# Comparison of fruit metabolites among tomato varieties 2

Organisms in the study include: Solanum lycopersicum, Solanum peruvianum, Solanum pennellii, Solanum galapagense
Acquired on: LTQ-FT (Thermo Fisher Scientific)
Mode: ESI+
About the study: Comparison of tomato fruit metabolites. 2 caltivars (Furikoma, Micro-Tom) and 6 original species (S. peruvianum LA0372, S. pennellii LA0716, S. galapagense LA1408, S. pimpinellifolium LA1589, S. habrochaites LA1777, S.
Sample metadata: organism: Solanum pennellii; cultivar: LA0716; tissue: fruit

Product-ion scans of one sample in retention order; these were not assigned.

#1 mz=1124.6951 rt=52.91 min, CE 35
| m/z | rel. int. |
|---|---|
| 1066.6215 | 100 |
| 1106.6926 | 24 |
| 1065.7288 | 19 |
| 995.6321 | 7 |
| 1038.6342 | 4 |
| 1067.5717 | 4 |
| 1096.5835 | 3 |
| 1105.7544 | 2 |
| 864.5114 | 2 |
| 949.5894 | 2 |
| 1062.7158 | 1 |
| 899.4702 | 1 |
| 994.4514 | 1 |
| 881.9193 | 1 |
| 1107.6405 | 1 |

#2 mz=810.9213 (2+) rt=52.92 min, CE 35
| m/z | rel. int. |
|---|---|
| 736.5284 | 100 |
| 680.0323 | 44 |
| 1164.5062 | 19 |
| 788.1384 | 17 |
| 722.6018 | 15 |
| 737.3919 | 11 |
| 1165.5374 | 11 |
| 680.8677 | 9 |
| 665.7801 | 8 |
| 666.5691 | 8 |
| 1065.5148 | 7 |
| 1221.5356 | 7 |
| 793.1545 | 6 |
| 727.6202 | 5 |
| 1222.5669 | 4 |
| 308.2273 | 4 |
| 1066.5656 | 4 |
| 793.9449 | 4 |
| 994.4590 | 4 |
| 789.0052 | 3 |
| 801.7036 | 3 |
| 728.3353 | 3 |
| 456.2381 | 2 |
| 995.4863 | 2 |
| 1137.5840 | 2 |
| 439.2579 | 2 |
| 1358.6165 | 1 |
| 780.4041 | 1 |
| 723.4158 | 1 |
| 399.2296 | 1 |
| 538.2731 | 1 |
| 626.3693 | 1 |
| 1166.5756 | 1 |
| 1359.5459 | 1 |
| 421.3103 | 1 |
| 671.4339 | 1 |

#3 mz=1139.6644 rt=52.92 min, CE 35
| m/z | rel. int. |
|---|---|
| 1081.5742 | 100 |
| 1121.5447 | 39 |
| 1010.5596 | 4 |
| 1053.6229 | 3 |
| 1111.6697 | 3 |
| 1082.6489 | 3 |
| 914.4014 | 2 |
| 1122.5706 | 1 |

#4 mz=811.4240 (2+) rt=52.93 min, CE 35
| m/z | rel. int. |
|---|---|
| 737.0178 | 100 |
| 680.2226 | 38 |
| 1165.4851 | 14 |
| 788.2979 | 12 |
| 680.9047 | 12 |
| 666.2367 | 12 |
| 722.7437 | 11 |
| 736.3359 | 11 |
| 793.5652 | 10 |
| 1164.4584 | 8 |
| 788.9716 | 7 |
| 1066.4958 | 7 |
| 1222.5748 | 6 |
| 728.0771 | 6 |
| 1166.5359 | 4 |
| 723.4294 | 4 |
| 666.9961 | 4 |
| 995.5242 | 3 |
| 1221.6833 | 3 |
| 802.0336 | 3 |
| 1065.3936 | 2 |
| 671.6201 | 2 |
| 1223.5237 | 2 |
| 681.5518 | 2 |
| 308.2642 | 2 |
| 1067.5941 | 2 |
| 728.8744 | 2 |
| 794.5070 | 1 |
| 1359.6877 | 1 |
| 994.5645 | 1 |
| 456.2165 | 1 |
| 440.2519 | 1 |
| 555.2924 | 1 |
| 626.2054 | 1 |
| 780.7319 | 1 |
| 421.2138 | 1 |

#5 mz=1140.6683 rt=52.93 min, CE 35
| m/z | rel. int. |
|---|---|
| 1082.5776 | 100 |
| 1122.6046 | 43 |
| 1081.6986 | 29 |
| 1121.7124 | 9 |
| 1011.6472 | 4 |
| 1112.7087 | 3 |
| 1083.5874 | 3 |
| 1054.6375 | 3 |
| 915.4355 | 1 |
| 1010.3151 | 1 |

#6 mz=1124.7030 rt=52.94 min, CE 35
| m/z | rel. int. |
|---|---|
| 1066.6643 | 100 |
| 1106.5430 | 28 |
| 1065.8195 | 20 |
| 995.6234 | 6 |
| 1096.4578 | 4 |
| 1038.6210 | 4 |
| 1067.5657 | 3 |
| 1062.7072 | 2 |
| 864.5941 | 2 |
| 994.5691 | 1 |
| 899.5897 | 1 |
| 863.6232 | 1 |

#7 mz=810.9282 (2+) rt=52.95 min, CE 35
| m/z | rel. int. |
|---|---|
| 736.5684 | 100 |
| 680.0595 | 46 |
| 788.0590 | 21 |
| 1164.4470 | 16 |
| 666.0566 | 11 |
| 1165.4504 | 10 |
| 1221.5491 | 8 |
| 737.3661 | 7 |
| 723.0690 | 7 |
| 793.6425 | 7 |
| 722.3223 | 6 |
| 1065.4349 | 6 |
| 680.8621 | 5 |
| 728.1166 | 5 |
| 994.4348 | 4 |
| 792.8441 | 4 |
| 1222.5447 | 4 |
| 1066.4792 | 4 |
| 801.6009 | 2 |
| 666.9469 | 2 |
| 789.0220 | 2 |
| 308.1421 | 2 |
| 456.2039 | 2 |
| 727.3513 | 2 |
| 1166.5392 | 2 |
| 626.2503 | 2 |
| 780.1996 | 1 |
| 538.2628 | 1 |
| 995.4548 | 1 |
| 681.5002 | 1 |
| 439.2207 | 1 |
| 533.4581 | 1 |
| 671.0422 | 1 |
| 1136.4836 | 1 |
| 1358.5931 | 1 |

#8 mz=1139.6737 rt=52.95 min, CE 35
| m/z | rel. int. |
|---|---|
| 1081.5381 | 100 |
| 1121.5872 | 37 |
| 1082.6547 | 5 |
| 1010.5140 | 4 |
| 1111.4976 | 3 |
| 1053.5283 | 2 |
| 1122.6373 | 2 |
| 914.4834 | 1 |
| 879.4916 | 1 |

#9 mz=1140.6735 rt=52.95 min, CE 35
| m/z | rel. int. |
|---|---|
| 1082.6270 | 100 |
| 1081.7273 | 59 |
| 1122.6252 | 45 |
| 1121.6395 | 15 |
| 1011.5913 | 4 |
| 1054.5732 | 3 |
| 1112.7352 | 3 |
| 1083.5986 | 2 |
| 1123.5927 | 2 |
| 1010.4143 | 2 |
| 1053.5914 | 2 |
| 1111.5555 | 1 |
| 915.4973 | 1 |

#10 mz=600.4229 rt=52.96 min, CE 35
| m/z | rel. int. |
|---|---|
| 582.3821 | 100 |
| 520.3145 | 85 |
| 565.1215 | 68 |
| 508.4570 | 65 |
| 352.3177 | 59 |
| 220.9958 | 41 |
| 583.3249 | 29 |
| 507.3976 | 25 |
| 222.2420 | 20 |
| 237.2667 | 19 |
| 479.0080 | 16 |
| 248.1322 | 15 |
| 391.3774 | 14 |
| 325.2530 | 14 |
| 389.2208 | 14 |
| 581.6155 | 14 |
| 207.2230 | 13 |
| 372.2401 | 13 |
| 415.3288 | 12 |
| 377.2756 | 12 |
| 299.3076 | 11 |
| 463.3018 | 11 |
| 392.3732 | 11 |
| 209.1172 | 11 |
| 274.2600 | 11 |
| 567.4117 | 11 |
| 303.3640 | 11 |
| 564.2589 | 10 |
| 197.1875 | 10 |
| 365.2283 | 10 |
| 585.4606 | 9 |
| 416.3828 | 9 |
| 359.1971 | 9 |
| 544.3911 | 9 |
| 203.1483 | 9 |
| 371.2750 | 9 |

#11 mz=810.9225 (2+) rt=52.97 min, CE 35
| m/z | rel. int. |
|---|---|
| 736.5649 | 100 |
| 680.4622 | 28 |
| 679.8552 | 22 |
| 1164.5084 | 17 |
| 788.0092 | 15 |
| 666.0386 | 14 |
| 722.5497 | 10 |
| 737.4453 | 10 |
| 1165.5533 | 9 |
| 1065.4818 | 8 |
| 1221.5256 | 8 |
| 793.9821 | 5 |
| 727.7250 | 4 |
| 1066.5933 | 4 |
| 1222.6616 | 4 |
| 793.3773 | 4 |
| 792.7009 | 4 |
| 788.9455 | 3 |
| 308.1313 | 3 |
| 994.4306 | 3 |
| 1166.6023 | 2 |
| 723.4520 | 2 |
| 995.4239 | 2 |
| 439.2029 | 2 |
| 666.9033 | 2 |
| 538.5355 | 2 |
| 802.0889 | 2 |
| 779.8784 | 1 |
| 509.2166 | 1 |
| 555.3950 | 1 |
| 801.2801 | 1 |
| 1359.7443 | 1 |
| 1223.6044 | 1 |
| 714.3112 | 1 |
| 671.4738 | 1 |
| 728.4810 | 1 |

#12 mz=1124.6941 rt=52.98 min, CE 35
| m/z | rel. int. |
|---|---|
| 1066.5930 | 100 |
| 1106.5719 | 28 |
| 1065.7982 | 14 |
| 995.5945 | 7 |
| 1038.6873 | 4 |
| 1096.6322 | 4 |
| 1067.6251 | 3 |
| 994.8584 | 2 |
| 864.5314 | 2 |
| 1062.7234 | 2 |
| 899.5909 | 2 |
| 863.5502 | 1 |
| 1107.5413 | 1 |
| 949.5540 | 1 |

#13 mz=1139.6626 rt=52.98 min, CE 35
| m/z | rel. int. |
|---|---|
| 1081.5642 | 100 |
| 1121.5863 | 38 |
| 1082.6018 | 4 |
| 1010.4758 | 4 |
| 1111.6389 | 3 |
| 1053.5641 | 3 |
| 1122.5889 | 2 |
| 914.5844 | 1 |

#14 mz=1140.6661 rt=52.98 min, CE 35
| m/z | rel. int. |
|---|---|
| 1082.6145 | 100 |
| 1081.6572 | 46 |
| 1122.6025 | 42 |
| 1121.6150 | 17 |
| 1011.5244 | 5 |
| 1054.5349 | 3 |
| 1112.5552 | 3 |
| 1010.5945 | 2 |
| 1083.6265 | 2 |
| 1111.6870 | 1 |
| 1053.4283 | 1 |
| 915.6144 | 1 |

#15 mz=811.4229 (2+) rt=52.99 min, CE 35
| m/z | rel. int. |
|---|---|
| 736.7666 | 100 |
| 680.2689 | 58 |
| 737.4384 | 51 |
| 1165.5334 | 22 |
| 723.0424 | 19 |
| 666.5323 | 17 |
| 788.3452 | 15 |
| 680.8713 | 13 |
| 789.0510 | 10 |
| 1164.4650 | 10 |
| 1222.5221 | 10 |
| 1066.5254 | 9 |
| 1166.6055 | 8 |
| 728.1170 | 8 |
| 802.0421 | 6 |
| 794.0146 | 6 |
| 793.3700 | 6 |
| 681.4807 | 5 |
| 1065.5299 | 5 |
| 665.7507 | 5 |
| 1221.4768 | 4 |
| 994.3940 | 4 |
| 308.2593 | 4 |
| 995.5556 | 3 |
| 1223.5601 | 3 |
| 439.0786 | 3 |
| 626.2165 | 2 |
| 722.2662 | 2 |
| 1067.5642 | 2 |
| 996.6560 | 2 |
| 627.3065 | 2 |
| 1136.6393 | 1 |
| 1137.5677 | 1 |
| 456.3711 | 1 |
| 672.0177 | 1 |
| 691.6810 | 1 |

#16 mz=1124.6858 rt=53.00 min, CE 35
| m/z | rel. int. |
|---|---|
| 1066.5889 | 100 |
| 1106.5406 | 30 |
| 1065.7454 | 21 |
| 995.6379 | 7 |
| 1038.6909 | 4 |
| 1096.5991 | 4 |
| 1067.6807 | 4 |
| 864.5020 | 2 |
| 899.5631 | 2 |
| 994.7566 | 2 |
| 1062.5721 | 2 |
| 949.6501 | 1 |

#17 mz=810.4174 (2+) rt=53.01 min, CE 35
| m/z | rel. int. |
|---|---|
| 736.3088 | 100 |
| 736.9658 | 85 |
| 679.8179 | 51 |
| 680.4601 | 44 |
| 1164.4921 | 27 |
| 666.0272 | 27 |
| 787.8867 | 23 |
| 722.9653 | 17 |
| 788.5944 | 16 |
| 793.1275 | 15 |
| 1065.3884 | 14 |
| 1165.5690 | 13 |
| 722.3533 | 13 |
| 1221.4714 | 12 |
| 727.7094 | 9 |
| 801.5455 | 8 |
| 1222.4659 | 8 |
| 793.8641 | 7 |
| 994.3797 | 7 |
| 1066.5083 | 7 |
| 666.9174 | 4 |
| 456.1952 | 3 |
| 308.1432 | 3 |
| 671.1241 | 3 |
| 538.3225 | 3 |
| 1166.5830 | 3 |
| 609.3591 | 3 |
| 657.5085 | 3 |
| 995.4014 | 2 |
| 780.1282 | 2 |
| 728.6015 | 2 |
| 626.2523 | 2 |
| 795.3113 | 2 |
| 421.2537 | 2 |
| 439.2259 | 2 |
| 1136.4956 | 2 |

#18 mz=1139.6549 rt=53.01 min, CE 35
| m/z | rel. int. |
|---|---|
| 1081.5111 | 100 |
| 1121.5327 | 37 |
| 1010.4590 | 4 |
| 1053.5769 | 3 |
| 1082.5867 | 3 |
| 1111.5507 | 3 |
| 914.5028 | 1 |
| 879.2889 | 1 |

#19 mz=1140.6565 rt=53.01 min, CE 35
| m/z | rel. int. |
|---|---|
| 1082.6125 | 100 |
| 1081.7700 | 43 |
| 1122.5713 | 41 |
| 1121.7318 | 15 |
| 1011.5767 | 4 |
| 1054.5850 | 4 |
| 1112.5895 | 3 |
| 1083.4822 | 2 |
| 915.5552 | 2 |
| 1010.5474 | 1 |
| 1078.6653 | 1 |
| 1123.6792 | 1 |

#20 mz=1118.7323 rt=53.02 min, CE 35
| m/z | rel. int. |
|---|---|
| 1030.5068 | 100 |
| 1029.8989 | 29 |
| 1100.9257 | 21 |
| 499.2333 | 18 |
| 990.4772 | 14 |
| 862.3301 | 14 |
| 1029.1412 | 9 |
| 665.4138 | 8 |
| 1089.6588 | 7 |
| 1076.0593 | 6 |
| 509.2848 | 6 |
| 959.4907 | 6 |
| 824.9543 | 5 |
| 311.8559 | 4 |
| 948.7913 | 4 |
| 321.1714 | 3 |
| 941.9235 | 2 |
| 448.1988 | 2 |

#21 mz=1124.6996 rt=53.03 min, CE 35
| m/z | rel. int. |
|---|---|
| 1066.6552 | 100 |
| 1106.6511 | 25 |
| 1065.7902 | 21 |
| 995.6562 | 6 |
| 1096.5829 | 4 |
| 1038.6614 | 4 |
| 1067.6833 | 3 |
| 994.7827 | 2 |
| 1105.5789 | 2 |
| 1062.5952 | 2 |
| 864.4453 | 2 |
| 899.5687 | 1 |
| 949.6807 | 1 |

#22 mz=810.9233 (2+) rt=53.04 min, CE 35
| m/z | rel. int. |
|---|---|
| 736.5690 | 100 |
| 680.1315 | 58 |
| 1164.5237 | 18 |
| 722.5820 | 16 |
| 666.0611 | 11 |
| 788.5052 | 11 |
| 787.8712 | 9 |
| 1065.3698 | 9 |
| 1165.5166 | 9 |
| 737.4224 | 7 |
| 1066.4990 | 6 |
| 793.1469 | 5 |
| 1221.4866 | 5 |
| 1222.5388 | 4 |
| 727.4214 | 4 |
| 794.0330 | 3 |
| 994.3729 | 3 |
| 728.0715 | 3 |
| 308.2518 | 2 |
| 995.4616 | 2 |
| 681.6422 | 2 |
| 456.1921 | 2 |
| 1166.5411 | 2 |
| 723.4727 | 2 |
| 780.2261 | 2 |
| 801.5589 | 2 |
| 670.9976 | 2 |
| 538.2468 | 1 |
| 438.9345 | 1 |
| 421.2462 | 1 |
| 795.3365 | 1 |
| 555.3071 | 1 |
| 714.7799 | 1 |
| 667.0984 | 1 |
| 1223.6033 | 1 |

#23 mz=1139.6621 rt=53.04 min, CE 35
| m/z | rel. int. |
|---|---|
| 1081.5369 | 100 |
| 1121.5757 | 38 |
| 1010.5989 | 5 |
| 1082.4995 | 4 |
| 1111.6101 | 3 |
| 1053.6364 | 3 |
| 879.5323 | 1 |
| 914.5698 | 1 |
| 1122.5159 | 1 |

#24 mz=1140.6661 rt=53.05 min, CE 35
| m/z | rel. int. |
|---|---|
| 1082.5415 | 100 |
| 1081.5616 | 40 |
| 1122.6084 | 38 |
| 1121.6582 | 14 |
| 1011.6501 | 3 |
| 1054.6239 | 2 |
| 1112.6978 | 2 |
| 1083.5680 | 2 |
| 1010.5500 | 2 |
| 1111.7521 | 2 |
| 915.5645 | 1 |
| 1053.6409 | 1 |

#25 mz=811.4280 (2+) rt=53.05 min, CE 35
| m/z | rel. int. |
|---|---|
| 736.7435 | 100 |
| 680.4187 | 70 |
| 737.4733 | 37 |
| 788.5212 | 25 |
| 1165.5579 | 18 |
| 793.7346 | 14 |
| 722.7690 | 13 |
| 666.3260 | 13 |
| 1066.4141 | 10 |
| 1222.5167 | 10 |
| 1164.5182 | 8 |
| 1166.5258 | 8 |
| 728.0130 | 7 |
| 723.4722 | 5 |
| 667.1207 | 5 |
| 1065.6737 | 4 |
| 1223.5922 | 4 |
| 780.3282 | 3 |
| 1221.3892 | 3 |
| 995.6108 | 3 |
| 681.4123 | 3 |
| 794.6310 | 3 |
| 665.5927 | 2 |
| 308.2051 | 2 |
| 994.5965 | 2 |
| 539.2036 | 2 |
| 801.8157 | 2 |
| 1067.4691 | 2 |
| 538.1870 | 2 |
| 1359.5936 | 2 |
| 456.2775 | 2 |
| 802.4742 | 2 |
| 658.0023 | 2 |
| 439.1180 | 1 |
| 672.0367 | 1 |
| 996.5850 | 1 |

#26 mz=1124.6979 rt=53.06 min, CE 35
| m/z | rel. int. |
|---|---|
| 1066.5785 | 100 |
| 1065.5712 | 27 |
| 1106.6544 | 24 |
| 1105.7651 | 8 |
| 995.5908 | 7 |
| 1096.6898 | 4 |
| 1067.5327 | 4 |
| 1038.6447 | 3 |
| 994.5918 | 2 |
| 864.5593 | 2 |
| 899.6051 | 2 |
| 1062.6628 | 1 |
| 863.4238 | 1 |
| 1037.5797 | 1 |
| 949.7765 | 1 |

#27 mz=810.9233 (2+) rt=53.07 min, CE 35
| m/z | rel. int. |
|---|---|
| 736.3809 | 100 |
| 736.9972 | 78 |
| 679.8453 | 50 |
| 680.4916 | 36 |
| 788.1276 | 26 |
| 1164.4633 | 26 |
| 666.0500 | 24 |
| 723.1187 | 14 |
| 1165.5374 | 14 |
| 1221.5452 | 12 |
| 722.3592 | 12 |
| 793.5545 | 12 |
| 1065.4453 | 11 |
| 727.6717 | 8 |
| 1222.5487 | 7 |
| 1066.4348 | 6 |
| 792.7642 | 5 |
| 994.4169 | 5 |
| 308.2813 | 4 |
| 801.6504 | 4 |
| 538.2958 | 4 |
| 1166.5537 | 3 |
| 788.9359 | 3 |
| 728.4388 | 2 |
| 456.2528 | 2 |
| 626.3718 | 2 |
| 995.4841 | 2 |
| 509.4207 | 2 |
| 1136.6207 | 2 |
| 671.1786 | 2 |
| 439.3323 | 2 |
| 1358.6750 | 2 |
| 609.3613 | 2 |
| 1181.5597 | 2 |
| 714.2546 | 2 |
| 421.1352 | 2 |

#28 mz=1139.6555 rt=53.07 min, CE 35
| m/z | rel. int. |
|---|---|
| 1081.5660 | 100 |
| 1121.5740 | 39 |
| 1010.4932 | 5 |
| 1111.4490 | 3 |
| 1053.5073 | 3 |
| 1082.5740 | 3 |
| 914.5753 | 2 |
| 879.4556 | 1 |

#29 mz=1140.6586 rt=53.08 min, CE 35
| m/z | rel. int. |
|---|---|
| 1082.5698 | 100 |
| 1081.5750 | 80 |
| 1122.6013 | 44 |
| 1121.5913 | 29 |
| 1011.5862 | 4 |
| 1010.5582 | 4 |
| 1112.6543 | 3 |
| 1054.6149 | 3 |
| 1111.6819 | 2 |
| 1053.7000 | 2 |
| 1083.4722 | 2 |
| 914.6111 | 1 |
| 915.5006 | 1 |
| 880.5106 | 1 |

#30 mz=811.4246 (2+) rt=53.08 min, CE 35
| m/z | rel. int. |
|---|---|
| 736.9250 | 100 |
| 680.2192 | 38 |
| 788.4397 | 18 |
| 1165.5330 | 14 |
| 680.9904 | 11 |
| 1164.6461 | 9 |
| 666.2261 | 8 |
| 722.8277 | 7 |
| 793.6097 | 7 |
| 1066.5209 | 7 |
| 723.5042 | 6 |
| 1222.5940 | 6 |
| 1166.4807 | 4 |
| 737.9212 | 4 |
| 666.9537 | 4 |
| 995.4755 | 4 |
| 794.4144 | 3 |
| 1221.5984 | 3 |
| 727.9963 | 3 |
| 308.1665 | 3 |
| 1065.5435 | 2 |
| 1223.6299 | 2 |
| 802.0339 | 2 |
| 789.5104 | 2 |
| 996.4842 | 1 |
| 626.2908 | 1 |
| 1067.4410 | 1 |
| 781.4097 | 1 |
| 456.0032 | 1 |
| 780.2053 | 1 |
| 1137.9465 | 1 |
| 439.1479 | 1 |
| 667.6572 | 1 |
| 1167.4164 | 1 |
